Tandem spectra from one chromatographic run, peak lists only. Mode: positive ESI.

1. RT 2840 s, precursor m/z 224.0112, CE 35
peak_mz      Height
152.1018     28
153.0930     54
164.9977     24
180.0439     27
182.9146     999
196.1444     20
205.0412     61
206.0615     41
206.9990     155
208.1325     109

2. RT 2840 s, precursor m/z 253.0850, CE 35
peak_mz      Height
133.0711     84
141.0777     78
151.0178     999
159.1258     131
171.0288     88
175.0546     151
176.9918     184
179.0457     146
183.1537     127
191.9636     89
193.1010     297
195.1272     531
197.0842     223
207.1677     69
210.7622     118
211.9258     398
217.2037     102
225.1677     372
235.2489     621
236.2094     173
237.0706     114
243.9253     134

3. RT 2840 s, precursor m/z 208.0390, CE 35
peak_mz      Height
133.0652     25
138.0489     98
145.0947     32
146.0975     26
151.0184     60
152.1171     57
167.0207     999
180.1747     37
184.9813     255
190.1315     22

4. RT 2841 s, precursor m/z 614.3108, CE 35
peak_mz      Height
298.1328     232
307.3442     371
309.2307     415
386.9409     105
388.0059     67
417.1947     67
509.6569     922
510.8967     357
522.9193     105
541.0869     88
556.2125     169
557.6469     353
567.9471     522
573.1169     123
586.0319     131
593.1148     648
594.1717     213
595.7346     999
596.5270     209

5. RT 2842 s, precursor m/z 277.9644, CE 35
peak_mz      Height
109.1340     20
122.0415     55
127.9327     47
175.0425     59
204.0371     31
218.2220     54
222.0845     46
231.0546     81
232.0685     100
235.2321     858
236.2885     125
236.9711     999
249.0167     36
250.2817     53
259.3233     189
260.1987     195
261.0789     38
269.2307     69
273.0085     37

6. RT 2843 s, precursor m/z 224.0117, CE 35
peak_mz      Height
134.9612     27
152.0211     39
153.0583     93
164.8880     36
182.0893     23
182.9911     999
200.8059     50
207.1154     176
207.9718     60

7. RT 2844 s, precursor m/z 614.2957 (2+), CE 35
peak_mz      Height
311.2217     102
326.1022     117
351.0115     86
374.5289     84
464.2452     175
468.1987     278
477.6655     114
489.7108     161
511.0606     91
551.4117     304
567.8978     113
570.8622     81
576.6550     151
577.9675     378
580.5961     94
587.2652     111
596.2142     999
597.2153     134
599.9374     103
605.7525     140
632.8781     246
781.8909     226

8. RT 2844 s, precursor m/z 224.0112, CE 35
peak_mz      Height
152.1043     80
153.0525     80
165.0872     28
180.1875     28
182.9107     999
196.0165     32
200.8149     84
205.2627     52
206.2400     63
208.1071     32

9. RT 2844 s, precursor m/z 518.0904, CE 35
peak_mz      Height
287.2157     322
311.9838     233
324.3555     222
364.9895     336
394.9268     255
420.3017     188
422.2637     461
426.4157     363
448.7465     925
456.3244     568
457.0360     426
465.2312     277
470.8121     155
472.3818     391
473.1258     734
475.2470     485
477.0814     741
477.9512     462
480.9554     176
482.0167     775
500.3757     999
501.3948     200

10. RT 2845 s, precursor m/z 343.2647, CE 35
peak_mz      Height
108.8829     23
269.0072     35
279.2795     23
287.2758     27
297.7053     34
301.9407     59
307.3513     20
325.3398     999
326.0371     27

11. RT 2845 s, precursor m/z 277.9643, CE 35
peak_mz      Height
164.0498     21
166.0416     49
173.0574     52
176.7923     66
195.0745     31
203.8809     37
218.1638     44
219.2114     34
220.7744     51
221.9510     92
232.1764     34
235.2107     999
237.1986     376
255.2661     22
257.1075     57
259.1343     250
260.0380     198
263.1703     23

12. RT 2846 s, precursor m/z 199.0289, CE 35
peak_mz      Height
66.9742      39
68.9697      122
71.9602      40
78.9906      44
80.9802      100
82.9741      254
85.9975      41
92.9547      104
95.0191      123
96.9591      240
99.9565      90
107.0504     164
111.0538     94
114.0746     71
120.9819     114
125.0009     51
128.0569     71
135.0360     33
139.1861     34
157.9816     999
163.1255     42
181.1648     63

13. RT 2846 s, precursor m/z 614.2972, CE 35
peak_mz      Height
221.1952     120
285.1266     95
305.8040     129
314.0560     136
375.1846     112
397.8149     125
417.8674     999
445.9529     144
451.4674     86
457.9167     291
500.0273     241
550.9319     239
554.4567     167
567.9409     193
570.8799     260
578.7429     418
582.6783     248
583.9955     134
585.8642     112
595.9367     260
596.8278     510
607.4026     171

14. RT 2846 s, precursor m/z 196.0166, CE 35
peak_mz      Height
89.0062      71
109.9626     30
111.0426     28
123.0184     34
133.0095     47
138.0101     999
139.0419     110
150.9416     56
152.0047     63
154.9029     667
162.9382     26
163.9819     25
168.1546     24
176.8831     75
178.1122     75
179.1604     32
184.0576     70

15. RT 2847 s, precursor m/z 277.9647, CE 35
peak_mz      Height
123.0004     33
133.1178     42
145.0593     41
148.9946     31
184.0578     41
195.0820     46
221.2661     34
224.0171     45
231.1990     69
235.2974     999
237.0096     686
241.8470     37
249.0647     51
249.8903     63
250.7329     57
254.0278     45
254.8644     49
258.0320     47
259.2239     123
260.0207     149
260.9308     95
268.1790     41

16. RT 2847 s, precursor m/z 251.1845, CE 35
peak_mz      Height
114.8741     242
116.9035     921
123.1217     65
133.0608     50
134.9129     203
151.1568     44
153.1943     80
174.8382     999
180.8078     50
191.1045     117
193.2381     120
195.0469     105
204.9507     214
207.1361     60
209.0227     329
210.0030     680
210.9587     137
215.1941     190
222.9974     259
227.9661     59
233.0928     987
234.9615     84

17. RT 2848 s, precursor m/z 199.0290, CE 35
peak_mz      Height
66.8987      48
68.9642      109
72.0177      37
79.0414      47
81.0448      104
83.0423      226
84.0361      36
85.9951      67
93.0288      119
94.9739      136
97.0909      229
100.0812     92
107.0551     110
109.9597     33
111.0179     110
113.9209     83
120.9806     104
125.0846     59
135.0933     47
157.9595     999
180.0907     39
181.0557     52

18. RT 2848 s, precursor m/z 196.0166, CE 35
peak_mz      Height
88.9604      70
107.0296     21
110.1213     29
133.1487     69
134.9965     32
137.9743     999
139.1198     119
151.0288     41
151.9608     59
154.8545     812
173.0098     26
177.1593     82
178.0784     119
184.1507     100

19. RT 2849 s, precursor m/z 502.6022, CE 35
peak_mz      Height
199.0152     117
243.1058     62
261.1717     92
283.2958     107
287.0110     451
341.3116     64
388.2218     89
401.3913     74
402.3748     145
440.9163     64
444.0788     91
444.9907     85
446.1935     91
456.0497     234
456.8029     102
460.9727     284
462.2290     86
466.2225     177
474.6977     76
484.4277     999
485.3543     420
493.5669     67

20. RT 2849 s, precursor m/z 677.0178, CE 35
peak_mz      Height
308.2726     130
427.1065     117
497.3263     277
518.2208     124
556.8397     190
570.3140     392
577.7631     196
596.3783     158
600.9179     305
611.8072     335
613.1009     217
616.3492     247
619.6841     607
630.1913     999
632.5862     424
633.4166     260
641.1512     409
654.7099     650
658.7020     867
660.0463     615

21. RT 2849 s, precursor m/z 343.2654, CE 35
peak_mz      Height
169.2043     27
193.0379     26
269.2246     21
297.1782     22
301.9657     97
307.2743     59
319.0172     22
325.3243     999

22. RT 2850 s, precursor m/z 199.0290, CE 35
peak_mz      Height
67.0197      42
69.0601      99
71.0469      23
72.0179      36
78.9896      41
80.9781      89
83.0450      167
86.0839      41
93.0061      74
95.0409      63
96.8886      161
98.0107      21
100.0625     49
106.9569     93
110.9192     89
121.0613     72
125.0310     44
128.1136     39
135.0612     24
157.9163     999
162.9989     27
181.1980     27

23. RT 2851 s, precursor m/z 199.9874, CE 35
peak_mz      Height
158.1050     32
158.9085     999

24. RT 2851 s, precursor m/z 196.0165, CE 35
peak_mz      Height
109.9903     29
133.0555     24
135.0489     23
138.0339     999
139.0701     175
151.1350     57
152.0790     100
154.9216     777
160.9520     35
167.0549     24
168.0552     29
173.0516     28
177.1178     26
178.0798     77
179.0807     26
187.0253     26

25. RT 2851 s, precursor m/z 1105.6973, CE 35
peak_mz      Height
1048.7097    999

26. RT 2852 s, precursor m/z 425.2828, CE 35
peak_mz      Height
148.9064     83
205.0235     63
221.1637     76
259.2797     117
265.2262     56
285.0729     51
295.3041     46
325.2377     79
337.2900     45
341.2366     67
344.2492     50
347.8965     126
353.1944     116
366.1823     70
367.2479     95
379.0432     45
381.2842     54
389.1122     47
405.3957     49
406.8091     194
407.4351     999
415.9061     47

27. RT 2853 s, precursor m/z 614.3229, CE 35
peak_mz      Height
403.9366     105
487.8635     146
505.3403     228
514.6700     546
521.4169     410
522.6133     674
524.4360     99
532.9069     232
561.9407     71
567.8738     680
569.4960     85
570.5541     112
573.0693     331
578.0131     92
586.7772     259
595.5469     781
596.2516     836
599.0588     140
605.8745     999

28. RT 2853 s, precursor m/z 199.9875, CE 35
peak_mz      Height
158.8623     999

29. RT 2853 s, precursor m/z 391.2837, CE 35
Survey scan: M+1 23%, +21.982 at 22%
peak_mz      Height
147.1667     82
148.9875     999
149.9492     927
155.1945     88
166.8970     300
168.1194     170
259.3269     95
261.9658     77
279.0270     349
279.9252     298
293.0560     147
329.2166     222
335.8513     64
346.1382     61
347.3715     74
356.3277     100
359.7070     192
363.9946     135
374.1242     594
374.9888     216
376.0087     201
382.7704     254

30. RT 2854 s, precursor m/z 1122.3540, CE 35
peak_mz      Height
533.9228     37
574.1669     34
654.4725     44
678.9537     45
758.1449     80
764.0857     46
766.2274     38
778.1821     170
779.0586     33
790.1530     88
857.6013     26
858.2778     66
877.7250     128
878.3561     74
879.1984     116
890.2457     680
891.4440     152
899.5483     37
990.0847     999
991.1943     327
994.6558     50
1103.2933    59

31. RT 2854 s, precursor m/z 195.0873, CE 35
peak_mz      Height
88.9781      126
110.0309     25
133.0086     78
138.0042     999
151.0160     58
153.1709     21
153.9775     56
162.9594     20
177.1037     151

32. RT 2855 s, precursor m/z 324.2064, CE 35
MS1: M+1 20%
peak_mz      Height
212.1512     32
268.1758     999

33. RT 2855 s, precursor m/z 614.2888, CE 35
peak_mz      Height
280.9183     419
370.3721     633
383.8755     188
414.7596     77
431.4741     314
484.0768     222
489.0618     340
515.2046     245
529.1877     96
568.4337     241
572.8138     501
577.8609     245
578.7908     277
581.2571     403
592.1951     157
595.8255     999
596.5583     365
597.3487     282
600.0640     704
603.5900     337

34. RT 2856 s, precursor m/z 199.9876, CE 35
peak_mz      Height
158.9104     999

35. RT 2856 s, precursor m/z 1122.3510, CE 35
peak_mz      Height
566.2903     26
667.1360     62
766.1633     58
768.0692     31
778.1503     56
783.4600     34
789.9795     55
857.9825     22
859.1885     42
878.1089     94
878.7455     38
879.5829     35
890.3080     217
891.0756     136
970.0964     52
990.1293     999
991.1006     151

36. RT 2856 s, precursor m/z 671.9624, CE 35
peak_mz      Height
373.0789     146
458.2032     185
479.3197     71
527.6406     299
530.5695     50
573.7132     273
591.2524     147
626.1260     687
627.2248     412
631.2956     58
648.7083     54
653.3624     999
654.2382     887
654.8475     113
663.4992     480

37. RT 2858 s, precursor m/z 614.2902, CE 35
peak_mz      Height
274.9440     67
355.3273     71
452.2629     319
482.7912     78
499.8397     94
509.4588     73
547.1226     164
552.0333     210
558.0115     141
568.0594     529
568.6629     80
571.3704     39
572.9886     298
574.6037     34
577.0572     254
586.2869     100
595.0762     28
596.1632     999
597.9103     51
599.0186     67
604.6379     86
606.0544     88

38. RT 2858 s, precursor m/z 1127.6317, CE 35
peak_mz      Height
1004.5360    207
1067.6035    545
1080.6973    329
1091.7598    642
1109.7053    999

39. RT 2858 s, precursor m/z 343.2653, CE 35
peak_mz      Height
249.2993     28
293.8635     33
297.2838     20
302.1595     51
307.3474     70
325.3631     999
333.8416     25

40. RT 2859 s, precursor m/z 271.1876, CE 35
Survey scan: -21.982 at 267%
peak_mz      Height
97.0585      25
122.9939     30
145.1880     39
147.0238     241
149.0986     41
154.9871     36
157.0677     30
161.0029     78
164.8003     66
171.1379     50
177.1496     42
188.9623     35
209.1331     31
211.0341     122
212.8966     30
225.2768     94
227.1647     98
229.0455     70
230.0082     118
235.1013     118
243.1725     43
253.1258     999

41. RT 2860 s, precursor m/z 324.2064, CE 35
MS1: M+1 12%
peak_mz      Height
212.1053     31
268.1318     999

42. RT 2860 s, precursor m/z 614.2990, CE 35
peak_mz      Height
284.9120     153
299.0727     39
341.2856     197
345.1794     48
374.9927     39
458.3093     39
477.5563     107
501.3897     32
508.3032     114
555.2323     220
567.4465     259
572.5457     86
573.2199     153
577.8154     113
578.7117     205
590.7889     81
596.1439     999
597.3069     81
598.7409     200
611.9720     142

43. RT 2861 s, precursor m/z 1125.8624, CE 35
peak_mz      Height
992.3347     348
1103.8395    999

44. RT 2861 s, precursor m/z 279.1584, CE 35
peak_mz      Height
87.1129      38
98.9522      24
112.8993     23
121.0877     59
148.9998     395
166.9627     516
178.9927     30
191.1636     31
201.0323     117
204.8662     999
214.9585     29
217.2264     48
221.1215     82
233.1706     87
235.2253     65
243.0682     84
251.0937     93
251.7562     42
261.0945     351
261.9178     31
263.1041     53
277.1457     28

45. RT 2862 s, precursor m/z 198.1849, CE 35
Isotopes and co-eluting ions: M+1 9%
peak_mz      Height
67.0435      156
69.0498      423
78.9691      207
81.0132      492
82.9789      999
86.0643      232
92.9490      357
94.9722      444
97.0214      959
100.0591     327
107.0638     554
109.0730     108
110.9496     351
113.9867     250
121.0094     610
124.0256     99
125.0142     159
128.0973     252
135.0780     121
156.9857     548
163.1849     164
180.0348     394

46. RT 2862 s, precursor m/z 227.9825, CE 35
peak_mz      Height
186.9687     999
210.1952     52

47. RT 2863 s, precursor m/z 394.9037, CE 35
peak_mz      Height
149.0723     49
175.2071     111
197.1528     50
236.8357     80
238.9740     56
253.1527     77
263.2443     123
264.9195     107
269.3133     101
277.0952     77
300.1136     79
305.2574     49
306.2288     57
316.2946     106
320.2919     52
337.1826     158
339.3141     316
353.1062     151
354.2512     164
376.2868     337
377.2260     999
378.7007     209

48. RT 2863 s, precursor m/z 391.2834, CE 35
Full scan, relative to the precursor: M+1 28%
peak_mz      Height
149.0104     999
149.9944     644
166.9545     209
167.9893     94
177.1995     81
191.0399     128
227.2277     65
260.3006     154
277.1590     52
279.9029     275
297.9351     50
306.1285     188
318.2617     60
335.8986     94
346.1875     148
347.0396     167
351.0084     408
357.2041     78
361.7350     56
374.0498     249
375.0203     437
376.1172     75

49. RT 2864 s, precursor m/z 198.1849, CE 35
peak_mz      Height
66.9667      137
68.9799      520
72.0419      180
78.9469      172
81.0671      449
83.0040      999
86.0548      245
93.0004      410
95.0532      493
96.8683      819
100.1346     351
107.0422     533
109.0575     140
111.0850     407
114.0380     210
121.0926     588
125.0955     234
128.1422     293
156.0634     178
156.9812     496
163.0531     104
180.0636     319

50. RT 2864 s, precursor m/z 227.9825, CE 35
peak_mz      Height
186.9512     999
210.0844     68

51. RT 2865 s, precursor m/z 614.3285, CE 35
peak_mz      Height
255.9918     46
358.9653     26
366.9908     111
478.0932     86
494.9670     234
504.2133     82
508.9194     394
527.9675     94
533.3452     163
539.7101     219
554.3860     115
556.2355     355
560.2188     133
569.8932     334
575.8477     163
578.1171     58
587.3034     261
590.0784     107
595.9417     999
596.9039     511
599.2039     114

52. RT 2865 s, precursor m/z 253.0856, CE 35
peak_mz      Height
98.9689      100
109.1322     113
123.0299     100
129.0410     88
150.9456     545
167.1559     106
171.0778     191
174.9344     170
176.9023     191
193.2059     111
195.1417     324
197.0123     148
206.8478     119
207.8283     86
212.0312     404
217.1929     350
225.1617     568
234.0085     114
235.1701     999
236.9545     102
238.1254     134
253.0825     215

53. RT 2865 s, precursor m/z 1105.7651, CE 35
peak_mz      Height
1050.0720    122
1087.6460    999

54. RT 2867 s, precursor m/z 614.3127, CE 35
peak_mz      Height
431.1866     118
435.9738     196
479.0549     84
524.0679     60
544.9707     121
549.6965     56
553.1208     230
567.4240     40
570.0419     114
570.6783     157
571.4235     178
572.8163     999
575.9410     67
577.6771     707
578.9942     231
585.1810     619
589.0626     108
595.4717     79
596.3998     734
598.1981     168

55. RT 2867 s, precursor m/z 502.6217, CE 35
peak_mz      Height
163.1227     221
178.9213     75
180.8139     147
270.9511     103
323.3735     78
359.2472     108
412.2192     100
415.3146     72
420.0150     145
424.0435     120
436.4753     71
439.0485     71
443.8631     127
449.2422     200
456.3195     310
460.7491     122
475.3639     92
479.4193     89
484.3201     649
485.2655     999
489.0095     387
492.8307     75

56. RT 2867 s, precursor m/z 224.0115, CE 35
peak_mz      Height
148.9799     22
152.0886     49
153.1260     82
159.1877     21
164.9228     43
182.9877     999
200.9026     160
205.9406     45
207.1571     219
208.0534     89

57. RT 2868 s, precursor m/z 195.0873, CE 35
peak_mz      Height
89.0141      199
109.9194     20
133.1000     258
136.9309     31
137.9560     999
151.0554     112
153.1859     33
154.0036     103
162.9778     25
166.9262     22
174.0444     24
177.0944     189
180.1318     20

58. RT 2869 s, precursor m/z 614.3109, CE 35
peak_mz      Height
297.2933     92
339.3899     260
378.1932     218
510.2469     344
542.0527     242
551.7255     86
554.9930     466
568.1285     985
572.6599     69
577.7401     249
579.0336     545
587.5269     999
590.8930     705
595.0272     506
595.6500     214
596.2741     128
597.0897     264

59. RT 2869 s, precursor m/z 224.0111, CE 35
peak_mz      Height
151.9846     37
152.8786     31
164.9654     21
180.1190     40
182.8734     999
200.7834     64
205.0840     55
206.0687     71
207.1286     196
208.0329     46
208.9788     30

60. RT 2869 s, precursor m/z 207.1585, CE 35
peak_mz      Height
89.0264      205
106.9904     28
133.0267     522
145.0380     298
147.0563     28
149.1250     30
151.1278     999
161.0488     33
163.0881     23
166.0153     79
189.1511     73

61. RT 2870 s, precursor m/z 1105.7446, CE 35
peak_mz      Height
1064.0050    494
1087.6996    999

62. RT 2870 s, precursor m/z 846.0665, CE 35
peak_mz      Height
509.3186     568
714.3071     484
741.0016     387
759.9477     244
761.7197     200
771.7406     212
785.9852     282
799.5638     292
810.8555     318
818.3901     999
828.0252     562
830.3719     84

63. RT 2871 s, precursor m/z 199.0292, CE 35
peak_mz      Height
68.9159      103
71.9665      40
79.0137      32
80.9738      110
82.0193      34
83.0580      193
85.9895      41
92.9927      78
94.9598      105
97.0745      145
100.0048     68
107.0221     110
111.0494     87
114.0266     51
121.0448     98
125.0938     47
128.0573     40
139.1048     30
157.8949     999
163.1644     41
180.2166     34
181.1133     65

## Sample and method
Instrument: LTQ-FT (Thermo Fisher Scientific)
Sample: blank injection
Dataset: LC-MS analysis of parsley
